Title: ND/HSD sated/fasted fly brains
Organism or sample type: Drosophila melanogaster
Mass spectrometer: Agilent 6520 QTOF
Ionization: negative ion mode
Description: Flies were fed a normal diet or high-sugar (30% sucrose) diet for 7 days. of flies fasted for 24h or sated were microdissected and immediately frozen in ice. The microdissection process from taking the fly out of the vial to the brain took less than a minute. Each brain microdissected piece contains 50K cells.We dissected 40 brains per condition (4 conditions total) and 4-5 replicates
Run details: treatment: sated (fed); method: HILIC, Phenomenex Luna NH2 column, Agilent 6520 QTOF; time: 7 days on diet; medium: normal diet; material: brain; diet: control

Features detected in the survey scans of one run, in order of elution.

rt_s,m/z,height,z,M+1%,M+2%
1033,156.943,1.8e3,-,-,-
1035,220.887,2.2e3,-,-,-
1035,308.837,7.5e2,-,-,-
1036,212.908,1.2e3,-,-,-
1038,208.935,9.5e2,-,-,-
1039,140.011,1.3e3,-,-,-
1039,230.859,1.2e3,-,-,-
1040,270.927,8.9e2,-,-,-
1041,194.938,1.0e3,-,-,-
1046,308.837,7.6e2,-,-,-
1048,196.907,9.3e2,-,-,-
1049,156.910,9.0e2,-,-,-
1049,249.023,8.1e2,-,-,-
1050,283.261,8.0e2,-,-,-
1051,137.936,9.5e2,-,-,-
1052,270.878,1.9e3,-,-,-
1053,212.911,9.9e2,-,-,-
1055,247.044,1.0e3,-,-,-
1056,227.204,7.7e2,-,-,-
1057,1000.921,1.3e3,-,-,-
1057,293.889,1.2e3,-,-,-
1057,1030.008,1.2e3,-,-,-
1057,141.016,1.1e3,-,-,-
1057,983.994,8.1e2,-,-,-
1057,691.977,7.6e2,-,-,-
1058,236.861,1.4e3,-,-,-
1058,214.913,1.2e3,-,-,-
1061,352.856,1.5e3,-,-,-
1061,396.863,8.1e2,-,-,-
1062,258.038,1.1e3,-,-,-
1063,270.930,7.3e2,-,-,-
1067,249.032,8.4e2,-,-,-
1068,352.861,1.1e3,-,-,-
1070,239.155,7.5e2,-,-,-
1070,189.942,7.4e2,-,-,-
1072,332.935,8.5e2,-,-,-
1073,86.026,9.8e2,-,-,-
1073,516.993,8.8e2,-,-,-
1073,316.968,8.0e2,-,-,-
1075,74.008,1.8e3,-,-,-
1076,140.936,7.2e2,-,-,-
1077,155.947,2.6e3,-,-,-
1077,121.029,1.2e3,-,-,-
1077,270.930,1.0e3,-,-,-
1077,257.925,8.1e2,-,-,-
1077,199.173,7.6e2,-,-,-
1078,258.923,2.5e3,-,-,-
1078,255.233,1.6e3,-,-,-
1078,194.940,1.4e3,-,-,-
1078,337.897,1.1e3,-,-,-
1078,247.043,8.5e2,-,-,-
1078,283.265,8.1e2,-,-,-
1079,212.911,1.1e3,-,-,-
1079,807.990,8.7e2,-,-,-
1080,352.858,1.8e3,-,-,-
1080,196.904,1.2e3,-,-,-
1080,150.939,1.2e3,-,-,-
1080,152.930,9.6e2,-,-,-
1081,293.891,1.7e3,-,-,-
1082,258.920,2.9e3,1,18,-
1082,248.973,1.8e3,-,-,-
1082,204.914,7.8e2,-,-,-
1083,240.018,1.0e3,-,-,-
1083,312.902,9.4e2,-,-,-
1083,395.866,7.3e2,-,-,-
1084,207.069,2.7e3,-,-,-
1084,156.944,2.2e3,-,-,-
1084,294.889,1.8e3,-,-,-
1084,214.913,1.7e3,-,-,-
1085,311.901,1.4e3,-,-,-
1085,249.025,7.6e2,-,-,-
1086,194.902,8.8e2,-,-,-
1091,956.974,1.1e3,-,-,-
1092,338.895,1.0e3,-,-,-
1094,156.948,1.6e3,-,-,-
1094,220.889,7.3e2,-,-,-
1095,371.868,8.4e2,-,-,-
1095,346.878,8.0e2,-,-,-
1095,212.912,8.0e2,-,-,-
1096,274.881,1.6e3,-,-,-
1096,173.106,1.4e3,-,-,-
1096,196.908,1.1e3,-,-,-
1097,194.940,1.2e3,-,-,-
1099,255.234,1.5e3,-,-,-
1099,337.901,1.4e3,-,-,-
1099,440.873,7.7e2,-,-,-
1100,370.868,2.4e3,-,-,-
1102,171.138,7.7e2,-,-,-
1103,442.867,1.4e3,-,-,-
1104,270.883,1.3e3,-,-,-
1104,312.899,1.1e3,-,-,-
1104,430.833,1.0e3,-,-,-
1105,116.961,1.3e3,-,-,-
1106,366.886,1.7e3,-,-,-
1106,257.924,7.9e2,-,-,-
1109,293.891,1.8e3,-,-,-
1109,287.911,1.6e3,-,-,-
1110,294.083,1.8e3,-,-,-
1110,312.902,1.0e3,-,-,-
1111,210.925,2.9e3,-,-,-
1112,311.902,9.9e2,-,-,-
1112,372.868,7.8e2,-,-,-
1113,210.929,2.7e3,-,-,-
1113,270.988,1.0e3,-,-,-
1114,194.939,1.1e3,-,-,-
1114,412.823,1.0e3,-,-,-
1114,398.863,8.9e2,-,-,-
1114,476.836,7.6e2,-,-,-
1115,534.808,1.1e3,-,-,-
1117,474.841,2.6e3,1,35,-
1117,414.873,1.0e3,-,-,-
1117,956.978,8.3e2,-,-,-
1117,440.871,7.9e2,-,-,-
1117,518.847,7.2e2,-,-,-
1118,146.046,1.9e3,-,-,-
1118,335.902,1.3e3,-,-,-
1118,456.830,9.8e2,-,-,-
1118,401.067,9.4e2,-,-,-
1118,395.870,8.5e2,-,-,-
1118,218.067,8.3e2,-,-,-
1119,399.055,1.7e3,-,-,-
1120,281.028,1.3e3,-,-,-
1121,267.013,1.7e3,-,-,-
1122,346.163,2.8e3,-,-,-
1122,199.970,2.7e3,-,-,-
1122,217.084,2.7e3,-,-,-
1122,203.069,2.5e3,-,-,-
1122,316.151,2.3e3,-,-,-
1122,247.095,2.2e3,-,-,-
1122,417.199,2.1e3,-,-,-
1122,455.249,2.0e3,-,-,-
1122,302.136,2.0e3,-,-,-
1122,415.214,1.9e3,-,-,-
1122,376.145,1.6e3,-,-,-
1122,443.214,1.6e3,-,-,-
1122,445.225,1.4e3,-,-,-
1122,489.226,1.3e3,-,-,-
1122,431.211,1.3e3,-,-,-
1122,504.230,1.2e3,-,-,-
1122,387.189,1.2e3,-,-,-
1122,460.203,1.1e3,-,-,-
1122,461.197,1.0e3,-,-,-
1122,401.202,1.0e3,-,-,-
1122,444.213,9.8e2,-,-,-
1122,128.036,9.7e2,-,-,-
1122,518.245,9.7e2,-,-,-
1122,502.247,9.6e2,-,-,-
1122,559.270,9.1e2,-,-,-
1122,575.266,8.9e2,-,-,-
1122,543.273,8.6e2,-,-,-
1122,342.168,8.4e2,-,-,-
1122,587.292,7.6e2,-,-,-
1122,430.202,7.4e2,-,-,-
1122,370.165,7.3e2,-,-,-
1123,472.241,1.7e3,-,-,-
1123,458.223,1.5e3,-,-,-
1123,373.177,1.4e3,-,-,-
1123,351.013,1.3e3,-,-,-
1123,372.213,1.2e3,-,-,-
1123,486.253,1.1e3,-,-,-
1123,356.173,1.0e3,-,-,-
1123,529.262,7.7e2,-,-,-
1123,573.284,7.6e2,-,-,-
1124,332.145,2.2e3,-,-,-
1124,291.085,1.9e3,-,-,-
1124,233.077,1.8e3,-,-,-
1124,257.078,1.6e3,-,-,-
1124,366.984,1.4e3,-,-,-
1124,246.114,1.0e3,-,-,-
1124,490.204,8.9e2,-,-,-
1124,319.099,7.8e2,-,-,-
1124,474.216,7.3e2,-,-,-
1125,261.073,2.1e3,-,-,-
1125,257.080,1.5e3,-,-,-
1125,366.989,1.3e3,-,-,-
1125,144.067,9.1e2,-,-,-
1128,504.077,1.5e3,-,-,-
1129,132.031,2.4e3,-,-,-
1129,174.955,1.2e3,-,-,-
1129,58.031,7.2e2,-,-,-
1130,71.015,1.9e3,-,-,-
1130,59.016,1.2e3,-,-,-
1130,70.032,8.3e2,-,-,-
1131,157.123,1.3e3,-,-,-
1134,314.052,9.4e2,-,-,-
1134,198.957,8.1e2,-,-,-
1138,118.032,1.5e3,-,-,-
1139,336.910,1.9e3,-,-,-
1139,289.024,9.6e2,-,-,-
1140,274.036,2.8e3,-,-,-
1140,236.002,2.4e3,-,-,-
1140,173.968,2.0e3,-,-,-
1140,386.980,2.0e3,-,-,-
1140,313.979,1.3e3,-,-,-
1140,170.982,1.1e3,-,-,-
1140,155.957,1.0e3,-,-,-
1140,588.957,7.7e2,-,-,-
1141,1030.007,1.3e3,-,-,-
1141,691.977,1.2e3,-,-,-
1141,968.000,8.1e2,-,-,-
